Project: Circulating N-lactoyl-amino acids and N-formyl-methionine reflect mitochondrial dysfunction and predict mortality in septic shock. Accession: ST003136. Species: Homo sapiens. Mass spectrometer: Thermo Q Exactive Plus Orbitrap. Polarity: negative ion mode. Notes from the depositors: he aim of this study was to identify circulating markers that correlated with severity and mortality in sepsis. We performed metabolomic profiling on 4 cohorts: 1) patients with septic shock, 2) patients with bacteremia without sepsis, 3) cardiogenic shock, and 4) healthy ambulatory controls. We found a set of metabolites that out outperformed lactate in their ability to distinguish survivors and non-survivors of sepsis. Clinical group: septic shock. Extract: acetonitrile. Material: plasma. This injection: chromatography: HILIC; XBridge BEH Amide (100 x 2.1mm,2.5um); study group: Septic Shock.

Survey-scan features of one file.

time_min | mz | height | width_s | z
3.25 | 262.060 | 6.7e4 | 8 | -
3.25 | 118.970 | 6.2e4 | 6 | -
3.27 | 193.062 | 1.1e6 | 10 | 1
3.27 | 476.115 | 8.1e5 | 12 | 1
3.27 | 89.025 | 6.8e5 | 24 | -
3.27 | 113.049 | 6.3e5 | 9 | -
3.27 | 98.967 | 5.3e5 | 10 | -
3.27 | 150.887 | 5.2e5 | 12 | -
3.27 | 152.884 | 4.9e5 | 12 | -
3.27 | 186.041 | 4.0e5 | 10 | -
3.27 | 386.144 | 3.1e5 | 5 | -
3.27 | 258.992 | 2.9e5 | 14 | -
3.27 | 265.061 | 2.4e5 | 9 | -
3.27 | 293.176 | 2.1e5 | 14 | -
3.27 | 346.098 | 1.8e5 | 7 | -
3.27 | 188.093 | 1.7e5 | 13 | -
3.27 | 387.166 | 1.7e5 | 5 | -
3.27 | 371.105 | 1.6e5 | 14 | -
3.27 | 164.836 | 1.6e5 | 17 | -
3.27 | 368.151 | 1.6e5 | 26 | -
3.27 | 329.153 | 1.5e5 | 12 | -
3.27 | 279.099 | 1.4e5 | 9 | -
3.27 | 134.061 | 1.3e5 | 6 | -
3.27 | 291.075 | 1.2e5 | 9 | -
3.27 | 162.023 | 1.2e5 | 12 | -
3.27 | 644.212 | 1.1e5 | 8 | -
3.27 | 301.052 | 1.1e5 | 13 | -
3.27 | 169.834 | 1.1e5 | 14 | -
3.27 | 186.077 | 1.0e5 | 12 | -
3.27 | 197.068 | 9.2e4 | 13 | -
3.27 | 532.313 | 9.2e4 | 15 | -
3.27 | 347.102 | 9.1e4 | 5 | -
3.27 | 488.193 | 9.1e4 | 9 | -
3.27 | 438.123 | 9.0e4 | 10 | -
3.27 | 358.098 | 9.0e4 | 12 | -
3.27 | 286.772 | 7.4e4 | 10 | -
3.27 | 204.067 | 7.2e4 | 10 | -
3.27 | 176.035 | 7.0e4 | 7 | -
3.27 | 161.009 | 6.4e4 | 17 | -
3.27 | 223.098 | 6.3e4 | 15 | -
3.27 | 347.054 | 6.2e4 | 9 | -
3.27 | 130.023 | 5.7e4 | 15 | -
3.27 | 166.861 | 5.2e4 | 7 | -
3.29 | 337.130 | 1.1e6 | 10 | 1
3.29 | 217.027 | 1.1e6 | 12 | 1
3.29 | 263.064 | 7.3e5 | 12 | -
3.29 | 526.248 | 6.0e5 | 9 | 1
3.29 | 524.232 | 5.2e5 | 7 | 1
3.29 | 108.902 | 4.6e5 | 17 | -
3.29 | 190.054 | 4.6e5 | 12 | -
3.29 | 426.123 | 3.2e5 | 16 | -
3.29 | 261.087 | 2.6e5 | 6 | -
3.29 | 267.135 | 2.0e5 | 13 | -
3.29 | 225.065 | 1.9e5 | 8 | -
3.29 | 249.088 | 1.7e5 | 15 | -
3.29 | 531.273 | 1.7e5 | 10 | -
3.29 | 208.845 | 1.5e5 | 13 | -
3.29 | 222.077 | 1.4e5 | 12 | -
3.29 | 374.093 | 1.4e5 | 12 | -
3.29 | 299.045 | 1.3e5 | 12 | -
3.29 | 639.308 | 1.2e5 | 7 | -
3.29 | 234.036 | 1.1e5 | 7 | -
3.29 | 501.226 | 1.1e5 | 10 | -
3.29 | 291.112 | 1.1e5 | 13 | -
3.29 | 292.071 | 1.0e5 | 9 | -
3.29 | 179.107 | 8.6e4 | 8 | -
3.29 | 238.109 | 7.3e4 | 20 | -
3.31 | 369.120 | 8.3e5 | 8 | -
3.31 | 198.059 | 7.2e5 | 8 | -
3.31 | 175.025 | 4.6e5 | 14 | -
3.31 | 110.899 | 3.2e5 | 19 | -
3.31 | 374.082 | 2.7e5 | 13 | 1
3.31 | 404.125 | 2.3e5 | 12 | -
3.31 | 315.042 | 2.0e5 | 17 | -
3.31 | 224.002 | 1.9e5 | 9 | -
3.31 | 220.062 | 1.8e5 | 10 | -
3.31 | 149.025 | 1.7e5 | 8 | -
3.31 | 85.030 | 1.6e5 | 41 | -
3.31 | 175.001 | 1.6e5 | 10 | -
3.31 | 294.056 | 1.5e5 | 27 | -
3.31 | 266.804 | 1.3e5 | 14 | -
3.31 | 95.786 | 1.2e5 | 9 | -
3.31 | 212.839 | 1.1e5 | 13 | -
3.31 | 156.041 | 1.0e5 | 19 | -
3.31 | 359.135 | 1.0e5 | 10 | -
3.31 | 243.028 | 9.4e4 | 9 | -
3.31 | 148.034 | 9.2e4 | 7 | -
3.31 | 245.061 | 9.0e4 | 5 | -
3.31 | 215.033 | 8.5e4 | 13 | -
3.31 | 305.134 | 8.2e4 | 19 | -
3.31 | 176.961 | 7.9e4 | 8 | -
3.31 | 149.046 | 7.8e4 | 14 | -
3.31 | 101.028 | 7.0e4 | 9 | -
3.31 | 552.133 | 6.7e4 | 8 | -
3.33 | 197.046 | 6.8e5 | 15 | 1
3.33 | 506.064 | 6.5e5 | 20 | 1
3.33 | 465.250 | 6.1e5 | 12 | 1
3.33 | 135.045 | 5.6e5 | 13 | 1
3.33 | 200.035 | 3.0e5 | 8 | -
3.33 | 239.093 | 2.9e5 | 12 | -
